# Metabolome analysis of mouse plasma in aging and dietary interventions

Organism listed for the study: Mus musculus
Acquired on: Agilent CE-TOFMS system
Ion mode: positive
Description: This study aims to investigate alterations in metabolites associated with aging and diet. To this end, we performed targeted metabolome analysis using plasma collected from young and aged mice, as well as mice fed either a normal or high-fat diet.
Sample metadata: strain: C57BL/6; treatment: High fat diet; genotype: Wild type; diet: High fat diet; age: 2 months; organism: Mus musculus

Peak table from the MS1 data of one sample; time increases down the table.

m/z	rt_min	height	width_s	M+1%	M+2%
66.695	24.84	4.2e3	9	-	-
297.245	24.85	2.5e3	11	-	-
68.998	24.86	5.7e3	62	-	-
66.474	24.86	5.5e3	6	-	-
64.016	24.86	3.9e3	8	-	-
68.023	24.86	3.9e3	13	-	-
135.002	24.88	5.7e3	7	-	-
165.059	24.88	3.9e3	22	-	-
385.291	24.89	2.8e3	99	-	-
51.105	24.91	2.7e3	61	-	-
311.254	24.92	5.0e3	511	-	-
134.996	24.94	5.0e3	5	-	-
117.009	24.95	3.2e3	9	-	-
87.080	24.95	2.8e3	153	-	-
107.069	24.96	4.0e3	14	-	-
65.944	24.97	9.3e3	7	-	-
66.352	24.97	6.2e3	9	-	-
69.000	24.97	4.6e3	3	-	-
162.995	24.99	3.4e3	3	-	-
75.079	25.01	6.2e3	145	-	-
182.033	25.01	2.8e3	19	-	-
68.020	25.02	4.4e3	9	-	-
297.245	25.05	2.7e3	9	-	-
68.996	25.06	5.3e3	11	-	-
67.247	25.06	2.9e3	5	-	-
67.398	25.06	2.6e3	5	-	-
425.213	25.07	6.8e3	101	-	-
107.073	25.08	3.6e3	5	-	-
165.063	25.09	3.5e3	8	-	-
135.002	25.11	5.0e3	14	-	-
165.059	25.12	3.6e3	15	-	-
66.399	25.13	6.1e3	7	-	-
64.016	25.13	3.9e3	10	-	-
83.149	25.13	2.9e3	27	-	-
134.997	25.21	5.1e3	17	-	-
297.239	25.22	2.8e3	19	-	-
93.051	25.22	2.7e3	35	-	-
66.926	25.24	3.4e3	7	-	-
67.181	25.24	3.2e3	6	-	-
97.172	25.25	8.3e3	122	-	-
87.042	25.25	3.9e3	455	-	-
165.059	25.26	3.3e3	7	-	-
267.228	25.27	2.7e3	30	-	-
68.076	25.27	2.6e3	7	-	-
65.958	25.28	9.3e3	8	-	-
66.964	25.29	3.3e3	5	-	-
67.162	25.31	3.4e3	7	-	-
64.016	25.33	4.5e3	31	-	-
64.979	25.33	2.5e3	7	-	-
68.019	25.36	4.1e3	17	-	-
66.338	25.41	6.7e3	5	-	-
65.855	25.42	1.1e4	7	-	-
66.427	25.43	5.6e3	6	-	-
443.335	25.43	4.8e3	1062	-	-
66.277	25.44	7.4e3	9	-	-
66.568	25.44	4.8e3	6	-	-
67.025	25.44	3.2e3	11	-	-
67.417	25.45	2.5e3	4	-	-
93.020	25.46	7.6e3	1909	-	-
116.986	25.46	5.4e3	23	-	-
151.095	25.47	3.8e3	3	-	-
84.961	25.47	3.0e3	26	-	-
97.216	25.48	2.5e3	10	-	-
66.024	25.49	8.9e3	5	-	-
64.020	25.49	3.4e3	7	-	-
297.245	25.51	2.6e3	11	-	-
457.353	25.56	3.4e3	41	-	-
67.238	25.56	2.8e3	7	-	-
117.008	25.56	2.8e3	5	-	-
67.276	25.56	2.7e3	5	-	-
65.911	25.58	1.0e4	5	-	-
66.029	25.58	8.5e3	7	-	-
66.206	25.59	9.8e3	9	-	-
107.073	25.61	3.7e3	9	-	-
66.879	25.61	3.5e3	7	-	-
165.059	25.62	3.6e3	26	-	-
83.149	25.62	3.1e3	35	-	-
66.230	25.63	8.0e3	5	-	-
68.998	25.64	5.6e3	57	-	-
67.313	25.65	2.5e3	3	-	-
65.939	25.66	1.0e4	7	-	-
66.277	25.67	7.0e3	7	-	-
66.719	25.68	4.0e3	5	-	-
297.239	25.68	2.7e3	9	-	-
116.986	25.69	4.4e3	3	-	-
66.700	25.71	4.3e3	6	-	-
135.022	25.71	2.6e3	5	-	-
66.029	25.75	8.7e3	5	-	-
297.245	25.75	2.6e3	5	-	-
385.291	25.75	2.6e3	17	-	-
107.069	25.76	3.9e3	6	-	-
84.962	25.76	3.2e3	19	-	-
134.997	25.77	6.7e3	19	-	-
162.991	25.78	5.7e3	48	-	-
66.465	25.78	5.7e3	5	-	-
66.667	25.78	4.3e3	9	-	-
66.493	25.79	5.1e3	5	-	-
182.033	25.79	3.1e3	99	-	-
457.353	25.79	2.7e3	9	38	-
67.323	25.81	2.7e3	5	-	-
